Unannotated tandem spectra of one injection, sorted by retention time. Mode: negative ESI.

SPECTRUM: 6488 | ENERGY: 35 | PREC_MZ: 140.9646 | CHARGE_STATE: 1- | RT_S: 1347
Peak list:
63.961=4
74.993=100
75.994=1
97.040=1
99.019=1
99.055=2
114.009=1
140.965=1

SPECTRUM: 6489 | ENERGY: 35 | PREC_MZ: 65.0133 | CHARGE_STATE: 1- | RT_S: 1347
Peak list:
64.005=2
65.013=100

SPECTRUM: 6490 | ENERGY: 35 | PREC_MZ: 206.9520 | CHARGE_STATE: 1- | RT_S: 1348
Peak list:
74.993=1
132.983=7
206.952=100

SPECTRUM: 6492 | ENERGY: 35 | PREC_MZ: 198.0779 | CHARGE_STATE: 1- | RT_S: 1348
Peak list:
59.929=7
65.013=25
65.902=7
74.993=40
77.003=6
78.918=8
90.970=9
91.029=11
93.034=14
106.040=19
116.025=9
130.040=12
131.036=8
132.983=50
144.056=24
156.056=13
157.051=36
158.059=9
171.067=100
172.976=50
198.078=56

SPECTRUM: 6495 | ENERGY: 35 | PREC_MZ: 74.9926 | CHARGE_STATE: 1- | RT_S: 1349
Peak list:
74.993=100

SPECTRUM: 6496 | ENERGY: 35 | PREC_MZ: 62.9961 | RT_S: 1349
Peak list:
60.992=1
62.996=100

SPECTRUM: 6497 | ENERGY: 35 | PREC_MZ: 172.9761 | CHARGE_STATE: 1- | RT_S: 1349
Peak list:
65.013=11
65.997=2
66.008=2
67.029=4
74.993=50
81.045=3
90.970=12
91.029=8
105.045=3
106.040=4
119.024=8
130.040=3
131.035=2
131.081=2
132.056=14
132.983=100
133.984=2
146.035=16
146.071=5
154.947=5
154.959=25
172.976=91

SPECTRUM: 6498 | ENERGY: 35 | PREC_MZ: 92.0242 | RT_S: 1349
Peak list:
50.002=6
64.005=1
64.018=1
65.013=100
65.997=1
75.989=1
92.024=58

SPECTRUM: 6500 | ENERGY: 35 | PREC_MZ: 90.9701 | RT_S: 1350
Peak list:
50.002=8
59.966=1
74.990=8
90.970=100

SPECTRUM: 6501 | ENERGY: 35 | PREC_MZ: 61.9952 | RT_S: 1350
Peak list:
60.992=1
61.987=100
61.995=61

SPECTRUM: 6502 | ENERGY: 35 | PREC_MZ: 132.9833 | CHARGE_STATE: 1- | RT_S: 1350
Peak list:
64.018=1
65.013=2
74.993=9
91.029=2
92.024=1
92.032=1
93.000=1
106.040=2
132.983=100

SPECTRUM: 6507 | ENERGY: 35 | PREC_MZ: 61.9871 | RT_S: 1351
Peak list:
60.992=1
61.987=100
61.995=62

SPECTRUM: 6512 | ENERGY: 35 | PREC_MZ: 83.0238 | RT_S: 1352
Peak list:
56.000=1
65.013=2
65.997=1
83.024=100

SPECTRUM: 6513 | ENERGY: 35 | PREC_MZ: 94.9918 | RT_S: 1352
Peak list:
58.971=1
68.013=2
76.969=100
94.992=51

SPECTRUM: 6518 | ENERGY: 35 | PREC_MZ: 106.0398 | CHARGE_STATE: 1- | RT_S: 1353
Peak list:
64.018=10
65.013=14
75.894=1
75.917=1
79.029=1
86.890=1
106.040=100

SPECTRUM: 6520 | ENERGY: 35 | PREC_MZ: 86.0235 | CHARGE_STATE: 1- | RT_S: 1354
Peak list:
68.013=5
77.910=3
86.024=100

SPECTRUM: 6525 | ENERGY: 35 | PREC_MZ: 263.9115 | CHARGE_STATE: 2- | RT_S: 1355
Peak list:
74.993=12
202.948=24
215.937=39
216.438=18
222.210=13
224.943=86
224.954=16
225.443=37
228.927=38
237.422=15
237.919=13
237.932=100
238.433=43
246.438=12
250.412=14
250.910=12
250.922=78
251.423=33
259.428=34
259.927=25
263.912=38
272.419=12

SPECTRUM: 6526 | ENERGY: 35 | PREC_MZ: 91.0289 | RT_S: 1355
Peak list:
50.002=23
59.966=3
64.018=5
65.013=2
65.962=2
74.990=23
91.029=100

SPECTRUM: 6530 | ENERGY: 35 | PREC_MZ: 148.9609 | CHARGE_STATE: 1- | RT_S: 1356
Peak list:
65.013=1
65.997=1
74.993=56
75.993=2
81.045=1
90.970=1
106.040=3
121.051=1
148.961=100

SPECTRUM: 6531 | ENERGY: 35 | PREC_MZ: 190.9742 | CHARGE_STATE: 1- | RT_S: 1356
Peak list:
74.993=1
90.970=1
132.983=1
134.981=1
150.959=1
164.046=1
164.939=4
172.964=1
190.974=100

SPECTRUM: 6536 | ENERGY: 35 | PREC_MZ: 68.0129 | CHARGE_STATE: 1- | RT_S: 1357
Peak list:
50.002=36
65.997=3
68.013=100

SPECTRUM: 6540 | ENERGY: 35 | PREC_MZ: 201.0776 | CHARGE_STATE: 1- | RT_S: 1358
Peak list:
60.897=13
65.013=35
65.997=26
66.009=15
74.993=79
76.990=44
81.045=16
82.040=27
91.029=25
119.024=20
132.056=30
132.984=13
133.040=18
133.051=15
134.035=14
134.981=70
137.035=46
160.051=30
161.059=19
174.067=64
174.974=100
201.078=54

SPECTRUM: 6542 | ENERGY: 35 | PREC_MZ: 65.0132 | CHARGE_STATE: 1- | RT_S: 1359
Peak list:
64.005=2
65.013=100

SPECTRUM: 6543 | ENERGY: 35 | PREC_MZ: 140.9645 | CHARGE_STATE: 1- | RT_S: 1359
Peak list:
63.961=5
74.993=100
75.993=2
99.055=2
114.009=2
140.965=1

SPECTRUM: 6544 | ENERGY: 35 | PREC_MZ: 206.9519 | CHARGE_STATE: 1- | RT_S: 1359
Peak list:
74.993=1
132.983=6
188.941=1
206.952=100

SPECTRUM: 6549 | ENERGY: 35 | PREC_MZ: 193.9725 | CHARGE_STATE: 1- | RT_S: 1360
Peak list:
67.029=1
74.993=1
81.045=2
109.039=1
123.055=2
130.112=1
139.998=1
191.975=4
193.973=100

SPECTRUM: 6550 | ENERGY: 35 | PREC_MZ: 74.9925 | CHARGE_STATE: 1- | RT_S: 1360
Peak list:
74.993=100

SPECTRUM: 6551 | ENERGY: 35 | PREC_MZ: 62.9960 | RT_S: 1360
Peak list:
60.992=1
62.996=100

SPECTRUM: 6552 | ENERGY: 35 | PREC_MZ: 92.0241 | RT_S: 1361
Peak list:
50.002=6
51.006=2
64.018=2
65.013=100
92.024=59

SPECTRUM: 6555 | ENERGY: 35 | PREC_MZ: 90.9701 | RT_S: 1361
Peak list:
50.002=6
59.966=1
64.018=1
65.013=1
68.939=1
74.990=10
90.970=100

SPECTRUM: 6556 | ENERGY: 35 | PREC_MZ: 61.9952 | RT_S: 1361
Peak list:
60.992=1
61.987=100
61.995=63

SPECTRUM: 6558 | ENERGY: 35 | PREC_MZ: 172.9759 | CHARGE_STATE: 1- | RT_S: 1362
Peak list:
65.013=11
65.997=2
67.029=4
74.993=50
81.045=3
90.970=12
91.029=8
105.045=3
106.040=4
118.040=2
119.024=9
120.056=2
130.040=4
131.036=2
132.056=16
132.983=100
133.984=2
146.035=13
146.072=5
154.947=4
154.959=28
172.976=88

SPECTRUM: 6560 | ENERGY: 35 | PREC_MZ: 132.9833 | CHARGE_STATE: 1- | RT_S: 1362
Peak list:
65.013=2
74.993=9
82.040=1
91.029=1
93.000=1
106.040=1
132.983=100

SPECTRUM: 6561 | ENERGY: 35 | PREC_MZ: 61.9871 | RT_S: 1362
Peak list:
60.992=1
61.987=100
61.995=67

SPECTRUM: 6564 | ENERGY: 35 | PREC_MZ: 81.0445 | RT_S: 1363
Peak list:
64.018=4
65.013=17
81.045=100

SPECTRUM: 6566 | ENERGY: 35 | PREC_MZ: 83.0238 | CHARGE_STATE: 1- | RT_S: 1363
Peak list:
65.013=2
68.000=1
83.024=100

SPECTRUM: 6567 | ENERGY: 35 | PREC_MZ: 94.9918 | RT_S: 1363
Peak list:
68.013=4
76.969=100
78.918=2
94.992=63

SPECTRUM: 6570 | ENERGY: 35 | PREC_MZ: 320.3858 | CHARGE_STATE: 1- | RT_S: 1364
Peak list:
56.063=17
142.174=21
226.990=21
232.941=27
245.933=60
254.937=32
258.922=66
267.927=67
271.911=27
272.911=33
276.945=25
280.914=100
281.915=20
284.901=31
285.900=21
289.935=32
293.905=47
294.906=27
302.923=34

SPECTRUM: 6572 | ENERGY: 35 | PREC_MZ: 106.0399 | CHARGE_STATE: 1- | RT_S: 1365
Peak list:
62.011=1
64.018=10
65.013=13
79.029=1
106.040=100

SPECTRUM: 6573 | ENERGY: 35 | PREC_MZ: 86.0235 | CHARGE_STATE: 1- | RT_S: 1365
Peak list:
53.083=2
65.955=3
68.013=5
79.870=2
86.024=100

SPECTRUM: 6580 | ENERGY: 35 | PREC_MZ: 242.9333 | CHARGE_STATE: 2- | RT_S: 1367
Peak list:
51.842=14
74.993=53
194.959=29
195.459=15
203.954=21
207.939=17
207.949=100
208.449=56
216.444=19
216.926=35
216.943=25
220.938=14
222.200=21
222.211=20
225.931=14
225.959=15
229.434=18
229.916=22
229.932=48
229.944=32
230.444=14
251.938=16

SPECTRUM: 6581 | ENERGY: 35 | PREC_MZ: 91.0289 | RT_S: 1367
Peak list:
50.002=23
59.966=3
64.018=4
74.903=2
74.990=29
79.869=2
91.029=100

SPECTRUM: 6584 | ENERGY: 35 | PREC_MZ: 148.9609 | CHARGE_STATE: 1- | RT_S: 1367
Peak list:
65.013=1
65.997=1
74.993=54
75.993=1
90.970=1
106.040=2
148.961=100

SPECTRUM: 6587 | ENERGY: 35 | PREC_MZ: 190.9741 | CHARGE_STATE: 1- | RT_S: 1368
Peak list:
74.993=1
90.970=1
132.983=1
150.959=1
164.046=1
164.939=4
172.964=1
190.974=100

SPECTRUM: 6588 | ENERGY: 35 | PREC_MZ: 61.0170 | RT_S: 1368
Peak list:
60.992=100

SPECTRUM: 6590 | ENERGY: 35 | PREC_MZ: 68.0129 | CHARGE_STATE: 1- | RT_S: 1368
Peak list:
50.002=36
65.997=3
68.013=100

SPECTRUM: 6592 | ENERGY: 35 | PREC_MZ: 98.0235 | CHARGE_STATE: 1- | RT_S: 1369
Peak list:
66.009=4
68.024=2
70.029=3
80.013=2
80.024=3
98.024=100

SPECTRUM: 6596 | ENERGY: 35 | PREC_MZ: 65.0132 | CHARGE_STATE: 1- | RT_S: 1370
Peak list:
64.006=2
65.013=100

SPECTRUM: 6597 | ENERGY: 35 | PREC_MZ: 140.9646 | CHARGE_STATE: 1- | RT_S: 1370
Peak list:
63.961=4
74.993=100
75.993=1
98.023=1
99.055=2
114.009=3
140.965=1

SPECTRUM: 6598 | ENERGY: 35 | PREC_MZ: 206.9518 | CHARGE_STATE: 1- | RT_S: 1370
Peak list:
74.993=1
132.983=6
206.952=100

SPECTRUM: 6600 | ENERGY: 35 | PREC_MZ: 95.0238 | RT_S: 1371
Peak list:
58.971=1
68.013=3
76.969=100
78.918=2
95.024=6

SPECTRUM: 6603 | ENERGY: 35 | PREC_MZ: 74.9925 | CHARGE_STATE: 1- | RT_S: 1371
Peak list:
74.993=100

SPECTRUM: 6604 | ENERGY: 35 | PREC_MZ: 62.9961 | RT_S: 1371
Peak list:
60.992=1
62.996=100

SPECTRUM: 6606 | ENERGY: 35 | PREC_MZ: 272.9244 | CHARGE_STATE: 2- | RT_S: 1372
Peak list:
148.961=15
190.974=12
196.977=4
206.952=85
213.078=4
224.925=9
226.989=4
233.432=7
233.930=18
237.916=7
237.943=4
246.422=11
246.920=15
246.945=52
247.421=5
259.411=6
259.909=32
268.914=5
272.924=100
298.903=24
316.914=19
526.473=4

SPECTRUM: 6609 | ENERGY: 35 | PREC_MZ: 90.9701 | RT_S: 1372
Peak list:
50.002=6
64.018=1
74.990=11
90.970=100

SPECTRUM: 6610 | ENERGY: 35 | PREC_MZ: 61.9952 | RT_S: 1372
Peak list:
60.992=1
61.987=100
61.995=71

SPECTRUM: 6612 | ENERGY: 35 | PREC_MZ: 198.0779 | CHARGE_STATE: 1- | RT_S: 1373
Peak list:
65.013=43
74.993=36
78.918=17
80.916=14
89.013=18
93.033=17
105.045=10
106.040=28
129.044=11
130.040=29
132.056=13
132.983=46
141.001=10
144.056=41
156.056=39
157.051=43
158.059=13
171.031=14
171.067=100
172.976=54
184.955=12
198.078=43

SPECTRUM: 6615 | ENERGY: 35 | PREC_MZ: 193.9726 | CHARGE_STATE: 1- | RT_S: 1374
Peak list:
70.953=1
78.087=1
82.040=1
97.039=1
125.034=1
136.939=1
150.042=1
152.046=2
175.002=1
191.975=4
193.973=100

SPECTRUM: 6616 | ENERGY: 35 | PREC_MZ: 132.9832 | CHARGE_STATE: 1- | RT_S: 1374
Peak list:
65.013=2
67.029=1
74.993=9
91.029=2
92.032=1
93.000=1
106.040=1
132.983=100

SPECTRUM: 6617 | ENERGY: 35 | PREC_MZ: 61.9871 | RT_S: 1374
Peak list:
60.992=1
61.987=100
61.995=71

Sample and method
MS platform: Q Exactive
Preparation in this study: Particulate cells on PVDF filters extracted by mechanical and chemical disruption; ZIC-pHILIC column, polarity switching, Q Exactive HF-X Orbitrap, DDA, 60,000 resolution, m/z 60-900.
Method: HILIC negative mode DDA
Run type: standard
Material: standard mix of compounds in water
Run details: sample source: Standards; chromatography: HILIC; SeQuant ZIC- pHILIC (150 x 2.1mm,5um)
Study: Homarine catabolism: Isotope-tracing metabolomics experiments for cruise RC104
